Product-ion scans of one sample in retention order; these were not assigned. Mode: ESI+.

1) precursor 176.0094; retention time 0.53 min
strong (>30%): 86.004 95.009 104.014
medium (5-30%): 85.979 95.999 98.993 107.007 108.994 116.006 146.006
weak (<5%): 71.951 72.992 86.992 89.982 102.984 117.005 125.006 127.008 146.171 152.989

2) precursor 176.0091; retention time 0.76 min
strong (>30%): 95.009
medium (5-30%): 76.999 86.004 86.973 86.991 97.005 104.015 107.004 116.005
weak (<5%): 89.995 96.005 107.989 136.953 146.008

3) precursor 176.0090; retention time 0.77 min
strong (>30%): 86.004 95.009 104.014 116.006
medium (5-30%): 76.997 78.995 86.993 96.001 97.996 100.983 103.998 107.003 107.988 109.987 137.005 146.007
weak (<5%): 72.991 100.935

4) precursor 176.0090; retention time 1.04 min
strong (>30%): 95.009 104.015
medium (5-30%): 76.999 86.004 86.994 110.998 116.007 118.020 146.011
weak (<5%): 87.099 92.961 95.995 97.994 107.989 109.987 117.999 119.991 137.008

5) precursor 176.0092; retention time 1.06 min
strong (>30%): 86.005 95.008 104.013 116.007
medium (5-30%): 86.993 87.999 95.042 95.995 97.006 107.001 108.996 117.007 118.001 118.947 125.012 128.995 137.005 146.008
weak (<5%): 78.013 78.973 79.112

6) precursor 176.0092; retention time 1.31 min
strong (>30%): 95.009
medium (5-30%): 69.991 77.000 77.988 86.003 87.999 104.016 113.021 116.006 130.022 146.007
weak (<5%): 86.997 87.928 96.000 98.999 107.000 125.009

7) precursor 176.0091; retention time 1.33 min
strong (>30%): 86.003 95.009 104.013 116.006 146.009
medium (5-30%): 77.996 86.992 89.996 97.004 98.974 99.001 105.010 107.001 125.009
weak (<5%): 87.870 117.140

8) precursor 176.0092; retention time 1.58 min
strong (>30%): 86.003 95.008 104.016
medium (5-30%): 95.999 116.006 146.007
weak (<5%): 73.981 77.988 78.994 86.995 87.992 88.091 97.995 98.982 105.017 118.002 137.004

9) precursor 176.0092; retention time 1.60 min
strong (>30%): 95.009 104.015 116.007
medium (5-30%): 77.992 85.984 95.996 97.003 98.018 107.000 109.993 118.000 129.008 146.006
weak (<5%): 77.979 120.965

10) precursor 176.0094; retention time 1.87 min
strong (>30%): 95.009 104.013
medium (5-30%): 77.001 86.004 96.006 107.000 116.007 125.011 146.007
weak (<5%): 86.993 90.000 94.964 94.986 96.965 97.000 100.981 107.115 108.998 116.152 118.000 137.011

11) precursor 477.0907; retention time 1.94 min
strong (>30%): 303.050 377.017 395.029
medium (5-30%): 85.027 98.976 116.987 127.038 134.996 143.002 146.995 189.008 201.003 219.014 237.030 252.032 261.033 270.039 305.062 318.053 333.051 348.066 359.007 378.021 394.953 396.032 399.076 400.084 455.040

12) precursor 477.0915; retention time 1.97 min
strong (>30%): 151.111 237.031 303.051 377.019 395.029 399.080
medium (5-30%): 74.034 85.029 98.977 115.039 116.985 127.039 141.052 145.048 169.125 171.001 201.009 219.016 261.036 304.053 318.057 333.060 359.012 362.012 378.024 394.941 396.030 418.051

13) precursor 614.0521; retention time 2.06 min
strong (>30%): 303.016 460.031
medium (5-30%): 79.023 109.028 153.016 259.018 263.011 277.035 279.015 305.004 313.020 314.982 323.006 351.003 367.000 369.018 376.980 394.995 413.001 421.026 430.025 450.983 451.032 451.520 455.007 460.537 461.032 474.015

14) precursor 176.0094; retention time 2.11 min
strong (>30%): 86.004 95.009 104.014
medium (5-30%): 76.998 77.991 86.993 94.984 96.002 97.997 108.994 116.006 117.006 137.006 146.007
weak (<5%): 87.067 87.998 94.893 95.082 95.127 95.988 99.005 102.957 107.000 107.988 118.000 118.948

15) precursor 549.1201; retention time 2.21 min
strong (>30%): 147.044 361.025
medium (5-30%): 119.050 148.047 165.050 273.041 291.050 291.092 309.099 325.006 343.011 363.027 378.982 379.033 403.055 439.045 487.053 505.066
weak (<5%): 137.063 183.066 203.026 208.070 295.072 326.003 344.018 362.021 391.024 490.051

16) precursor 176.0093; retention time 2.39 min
strong (>30%): 86.004 95.010 104.014 116.006
medium (5-30%): 76.999 86.994 97.994 125.012 138.975 146.006
weak (<5%): 80.981 88.000 88.092 95.999 97.001 102.954 107.017 107.991 126.011 137.008 147.005 152.991

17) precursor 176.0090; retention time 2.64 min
strong (>30%): 95.009 116.006
medium (5-30%): 69.983 76.999 77.979 77.991 86.004 86.995 95.999 97.003 104.015 107.001 107.991 109.990 125.010 137.006 146.010
weak (<5%): 87.928 89.978 95.129 116.073 117.004 118.030 118.949 129.009

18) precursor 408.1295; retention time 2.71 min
strong (>30%): 247.025 330.098 376.103
medium (5-30%): 235.025 248.028 262.034 263.021 377.106
weak (<5%): 120.044 151.037 167.032 179.032 191.040 219.026 220.034 234.049 236.026 274.035 331.107 408.128

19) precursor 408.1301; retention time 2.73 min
strong (>30%): 247.022 330.097 376.103
medium (5-30%): 151.042 179.035 191.033 219.028 235.023 248.030 253.030 262.035 377.106
weak (<5%): 132.053 157.099 163.039 220.039 234.052 237.034 274.033 274.106 316.078 331.100 357.393 408.135

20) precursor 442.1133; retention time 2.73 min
strong (>30%): 410.087
medium (5-30%): 79.054 103.053 105.046 130.066 151.037 167.034 179.033 235.024 262.038 263.018 321.080 364.089 365.089 411.085
weak (<5%): 93.073 161.022 219.028 222.057 247.024 261.060 263.068 282.095 293.072 320.741 336.088 337.071 442.108

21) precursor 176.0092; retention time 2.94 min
strong (>30%): 86.004 95.009 104.014 116.005
medium (5-30%): 77.992 95.999 102.956 107.001 107.988 109.941 109.985 125.010 126.006
weak (<5%): 76.999 86.995 93.895 94.113 108.993 120.964 146.005

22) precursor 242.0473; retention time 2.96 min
strong (>30%): 79.020 95.008 107.001 116.013 157.985 179.043 187.040 201.029 207.031 223.025 224.005 231.034 237.011
medium (5-30%): 119.878 120.082 131.049 159.033 167.002 180.989 188.041 197.005 205.054 207.995 212.000 216.002 218.013 222.016 225.044

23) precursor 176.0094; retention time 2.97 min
strong (>30%): 95.009 104.014
medium (5-30%): 77.000 77.984 86.003 86.992 95.112 96.008 99.004 106.997 116.005 116.992 125.011 126.992 137.000 146.007
weak (<5%): 81.996 118.944

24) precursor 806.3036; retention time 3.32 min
strong (>30%): 203.036 227.069 269.083 287.090 369.132 409.123
medium (5-30%): 135.117 167.108 169.125 173.022 187.036 201.016 202.017 228.075 238.178 241.086 270.087 285.070 304.151 370.130 377.182 387.153 388.135 404.169 410.134 411.134 418.146 435.185

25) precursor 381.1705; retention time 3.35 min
strong (>30%): 165.017
medium (5-30%): 85.064 105.032 105.067 107.087 121.026 141.017 144.042 149.074 151.905 155.066 159.045 164.994 166.025 175.115 176.120 184.031 189.030 229.047 243.072 255.137 256.263 261.109 267.108 313.132 337.180 363.113 363.154

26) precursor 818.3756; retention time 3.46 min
strong (>30%): 119.085 135.081 201.019 203.035 269.082 287.092 415.212
medium (5-30%): 107.085 120.089 136.084 204.033 227.067 270.086 281.138 288.090 369.144 387.146 409.127 410.132 416.218 432.241
weak (<5%): 91.054 129.056 202.020 242.095 295.119 309.077 310.078

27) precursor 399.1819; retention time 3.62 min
strong (>30%): 93.070 105.033 135.117 147.046
medium (5-30%): 96.055 105.071 106.049 107.086 119.089 120.089 131.086 135.077 148.049 173.065 175.109 179.123 189.056 191.072 191.144 194.109 206.058 207.137 217.121 243.064 253.143 279.126 300.876 324.121

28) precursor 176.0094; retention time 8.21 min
strong (>30%): 95.009 104.015 116.006
medium (5-30%): 76.999 78.990 86.004 105.010 107.000 125.011 146.007
weak (<5%): 72.994 79.020 86.056 86.990 87.877 88.994 96.001 102.947 107.989 108.998 109.985 115.970 117.010 118.993 145.988 146.072

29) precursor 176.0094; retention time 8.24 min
strong (>30%): 86.003 95.009 104.015 116.007
medium (5-30%): 76.998 77.988 86.992 88.000 96.000 97.005 103.897 103.994 107.000 107.988 109.983 125.011 137.004 146.007
weak (<5%): 79.021 86.923 97.996 117.977

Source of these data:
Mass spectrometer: Maxis II HD Bruker q-TOF
Run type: standard
Material: 3-methyl-1-(2,4,6-trihydroxyphenyl)butan-1-one
Dataset: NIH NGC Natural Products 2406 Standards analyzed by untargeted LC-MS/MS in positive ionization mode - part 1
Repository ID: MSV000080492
